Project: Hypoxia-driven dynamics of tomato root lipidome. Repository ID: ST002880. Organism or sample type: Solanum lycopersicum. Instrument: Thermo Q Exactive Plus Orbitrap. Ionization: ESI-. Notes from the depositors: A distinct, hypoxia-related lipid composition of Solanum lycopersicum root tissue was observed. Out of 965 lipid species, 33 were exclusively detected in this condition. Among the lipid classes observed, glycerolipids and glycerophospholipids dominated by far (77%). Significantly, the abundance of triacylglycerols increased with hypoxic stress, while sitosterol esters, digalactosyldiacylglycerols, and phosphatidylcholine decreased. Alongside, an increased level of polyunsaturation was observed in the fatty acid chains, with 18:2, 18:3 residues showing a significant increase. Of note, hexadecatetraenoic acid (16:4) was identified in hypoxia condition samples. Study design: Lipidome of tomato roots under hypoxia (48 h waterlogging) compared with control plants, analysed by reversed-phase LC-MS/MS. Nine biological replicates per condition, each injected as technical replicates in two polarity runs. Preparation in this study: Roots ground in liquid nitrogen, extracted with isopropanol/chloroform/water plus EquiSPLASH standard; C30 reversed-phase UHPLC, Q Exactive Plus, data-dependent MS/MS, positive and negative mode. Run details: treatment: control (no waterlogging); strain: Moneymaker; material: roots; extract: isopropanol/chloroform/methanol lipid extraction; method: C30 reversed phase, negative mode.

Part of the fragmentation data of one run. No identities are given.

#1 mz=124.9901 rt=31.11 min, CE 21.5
#mz, Relative
69.9273, 85
96.9586, 96
124.9900, 100

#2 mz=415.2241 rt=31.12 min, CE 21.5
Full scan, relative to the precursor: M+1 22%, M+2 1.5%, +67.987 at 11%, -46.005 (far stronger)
#mz, Relative
73.9231, 51
78.9394, 57
212.9102, 100
266.9841, 41
268.0351, 44
295.1806, 57

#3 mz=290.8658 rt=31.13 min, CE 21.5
#mz, Relative
112.9843, 3
164.8880, 12
258.8758, 100
290.8660, 3

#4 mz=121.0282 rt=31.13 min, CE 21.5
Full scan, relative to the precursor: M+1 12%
#mz, Relative
54.0193, 2
56.0195, 2
61.9870, 3
94.0283, 6
121.0282, 100

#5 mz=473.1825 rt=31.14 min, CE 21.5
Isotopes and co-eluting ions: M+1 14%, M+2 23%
#mz, Relative
68.9941, 6
112.9842, 100
200.8482, 4
288.1679, 4

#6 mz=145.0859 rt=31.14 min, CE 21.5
#mz, Relative
73.9390, 2
83.0488, 16
99.0801, 11
99.9245, 7
100.9322, 42
101.0594, 20
101.9323, 3
102.0334, 3
115.9194, 100
116.9195, 11
116.9272, 4
145.0856, 19

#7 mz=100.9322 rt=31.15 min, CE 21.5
#mz, Relative
57.0330, 3
100.9321, 100

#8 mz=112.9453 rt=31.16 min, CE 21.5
#mz, Relative
68.9942, 100

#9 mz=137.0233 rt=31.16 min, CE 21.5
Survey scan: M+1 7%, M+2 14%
#mz, Relative
93.0330, 100
93.0443, 20
108.0202, 17
137.0233, 83

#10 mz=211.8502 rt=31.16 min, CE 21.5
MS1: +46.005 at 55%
#mz, Relative
118.9227, 4
179.8584, 100
180.8582, 45
211.8488, 16

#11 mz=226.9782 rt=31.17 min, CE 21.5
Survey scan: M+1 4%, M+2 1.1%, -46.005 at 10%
#mz, Relative
68.9942, 8
112.9842, 100

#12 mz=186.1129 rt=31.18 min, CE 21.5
#mz, Relative
99.9241, 4
125.0958, 48
142.8972, 13
142.9432, 3
148.8643, 2
158.8922, 16
186.1127, 100

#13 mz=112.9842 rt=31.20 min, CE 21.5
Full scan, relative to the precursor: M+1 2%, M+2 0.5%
#mz, Relative
68.9942, 100
112.9842, 9

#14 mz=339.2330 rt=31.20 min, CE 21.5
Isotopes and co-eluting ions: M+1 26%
#mz, Relative
163.1115, 4
339.2329, 100

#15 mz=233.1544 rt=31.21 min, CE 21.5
#mz, Relative
100.9248, 3
112.9843, 16
137.0032, 3
138.9988, 49
144.9505, 3
157.8836, 5
158.8851, 6
159.8929, 5
188.9421, 12
200.8649, 6
200.9394, 16
201.8639, 4
201.9401, 16
233.1551, 100

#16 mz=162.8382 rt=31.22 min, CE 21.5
#mz, Relative
52.9940, 2
61.9870, 2
68.9987, 2
71.0125, 2
97.1334, 2
118.9913, 7
119.0491, 8
162.8382, 100

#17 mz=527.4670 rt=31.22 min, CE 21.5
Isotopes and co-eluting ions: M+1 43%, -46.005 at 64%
#mz, Relative
71.0531, 4
71.0581, 3
91.0207, 3
112.9840, 4
115.9189, 3
116.9271, 3
199.8505, 6
212.9104, 13
215.9337, 6
241.9138, 12
281.8540, 4
325.8437, 2
435.4218, 4
527.4663, 100

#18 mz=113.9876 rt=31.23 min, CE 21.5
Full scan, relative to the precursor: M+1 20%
#mz, Relative
57.0331, 3
59.0487, 6
68.9942, 100
69.9976, 91
70.0648, 10
113.9876, 17

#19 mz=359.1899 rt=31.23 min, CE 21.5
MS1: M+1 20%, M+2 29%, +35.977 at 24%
#mz, Relative
85.9791, 18
112.9841, 49
179.9918, 17
206.1043, 20
233.1657, 100
295.1813, 43
349.1924, 18

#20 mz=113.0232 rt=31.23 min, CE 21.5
#mz, Relative
59.0488, 2
68.9942, 100

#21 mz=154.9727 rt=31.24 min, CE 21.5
#mz, Relative
58.9899, 11
60.9856, 26
68.9942, 18
111.0436, 3
111.0804, 3
112.9842, 100
154.9728, 3

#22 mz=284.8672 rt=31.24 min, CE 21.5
#mz, Relative
112.9843, 7
158.8897, 10
252.8769, 100
284.8669, 3

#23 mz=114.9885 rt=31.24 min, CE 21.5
#mz, Relative
68.9056, 99
68.9942, 100
71.0123, 11
71.0485, 6
97.9300, 8
99.9244, 40
114.9886, 6

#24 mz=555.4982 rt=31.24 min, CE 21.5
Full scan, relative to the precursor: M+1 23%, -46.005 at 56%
#mz, Relative
91.0206, 5
133.0676, 2
198.8231, 2
352.8161, 2
410.3360, 2
463.4512, 5
555.4979, 100

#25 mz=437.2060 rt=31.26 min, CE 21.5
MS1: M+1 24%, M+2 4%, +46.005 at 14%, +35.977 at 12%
#mz, Relative
68.9942, 9
112.9842, 100

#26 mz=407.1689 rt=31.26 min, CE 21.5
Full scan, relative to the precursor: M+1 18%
#mz, Relative
68.9942, 6
112.9843, 100
186.2099, 3

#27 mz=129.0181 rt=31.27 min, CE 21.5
#mz, Relative
61.9867, 38
85.0278, 93
124.0886, 25
129.0180, 100

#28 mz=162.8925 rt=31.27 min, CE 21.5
#mz, Relative
70.0527, 5
70.0569, 10
91.0208, 2
101.9228, 2
118.9913, 8
119.0489, 6
120.0448, 2
144.8804, 2
162.8926, 100

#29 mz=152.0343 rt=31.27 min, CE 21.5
#mz, Relative
71.0529, 6
71.0575, 7
71.0607, 5
108.0439, 6
109.0281, 2
152.0342, 100

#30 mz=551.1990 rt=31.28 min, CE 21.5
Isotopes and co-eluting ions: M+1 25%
#mz, Relative
68.9942, 11
112.9842, 100
